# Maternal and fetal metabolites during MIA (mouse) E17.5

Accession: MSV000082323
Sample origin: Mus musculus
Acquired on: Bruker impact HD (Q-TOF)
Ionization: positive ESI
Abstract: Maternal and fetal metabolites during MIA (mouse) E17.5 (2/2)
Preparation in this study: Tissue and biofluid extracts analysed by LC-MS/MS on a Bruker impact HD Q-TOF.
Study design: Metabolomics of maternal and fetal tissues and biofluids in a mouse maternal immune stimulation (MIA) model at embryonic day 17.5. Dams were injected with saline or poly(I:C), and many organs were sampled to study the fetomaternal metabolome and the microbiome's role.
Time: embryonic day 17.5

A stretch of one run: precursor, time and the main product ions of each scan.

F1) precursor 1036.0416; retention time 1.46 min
0-10%: m/z 259.9260 527.0062 529.0020 555.4131 572.5232 677.8903 681.6696 888.7636 995.9418 1005.9853
10-40%: m/z 414.8838 435.3513 863.7623 922.0103 944.9805
40-100%: m/z 115.0369 526.5027 943.9924

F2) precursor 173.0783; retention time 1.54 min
0-10%: m/z 131.9319 139.0090 143.9984 149.9397 149.9585 150.9720 159.0333 167.0121
10-40%: m/z 84.9601 125.9871
40-100%: m/z 173.0789

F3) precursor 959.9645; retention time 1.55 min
0-10%: m/z 496.7927 584.7136 654.7166 680.8067 724.2440 731.2776 752.6994 754.7978 776.5378 782.5700 825.9857 830.6948 942.3956 949.9918
10-40%: m/z 115.0374 556.8311 957.9903
40-100%: m/z 959.9772

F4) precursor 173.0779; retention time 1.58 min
0-10%: m/z 86.9905 87.0960 131.9285 132.0035 139.0132 143.9924 144.9980 146.9998 148.9496 149.9404 161.0629
10-40%: m/z 84.9648
40-100%: m/z 173.0777

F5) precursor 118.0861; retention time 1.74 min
10-40%: m/z 85.9431 88.0235
40-100%: m/z 118.0846

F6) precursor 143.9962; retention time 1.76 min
10-40%: m/z 142.0621
40-100%: m/z 84.9557 85.0383 116.0543 118.0640 121.9663 122.0194 128.0619 136.0484 142.0373

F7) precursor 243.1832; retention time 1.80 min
0-10%: m/z 129.1113 150.0150 174.0175 187.0945 193.0902 199.8171 200.9841
10-40%: m/z 102.0904 145.0481 172.0342 173.1120 173.9880 193.1365 202.1092 215.1486
40-100%: m/z 243.1839

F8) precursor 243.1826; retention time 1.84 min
0-10%: m/z 112.0526 120.9793 123.1140 124.1224 137.9648 184.1691 193.1395 200.0043 215.0181
10-40%: m/z 95.0861 102.0912 217.1792
40-100%: m/z 243.1811

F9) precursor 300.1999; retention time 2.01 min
0-10%: m/z 149.8698 218.1236 239.0462 245.0619 248.0882 250.1272 251.1474 283.1635
10-40%: m/z 142.9616 143.0940 159.0657 184.1748 202.1069 216.1242 245.1582 250.1541
40-100%: m/z 193.1393 300.1960

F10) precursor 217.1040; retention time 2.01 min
0-10%: m/z 123.0811 130.9991 144.9753 151.9308 164.9464 169.9606 197.0152 198.0919 198.1109 215.0028 215.1384
40-100%: m/z 217.1040

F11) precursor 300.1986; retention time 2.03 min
0-10%: m/z 85.0646 99.0432 115.0374 143.0724 145.0487 185.1357 194.1458 202.1110 222.1277 234.1452 258.8749 276.0880 276.9331
10-40%: m/z 143.0938 193.1416 216.1216 250.1561
40-100%: m/z 300.1996

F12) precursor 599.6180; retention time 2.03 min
10-40%: m/z 84.0817 86.0981 120.0820 168.0669 189.0854 216.1256 217.0811 231.1044 298.2042 390.1948 445.2585 512.2236 574.3002 575.3162 593.9518 594.6111 598.1025
40-100%: m/z 599.6132
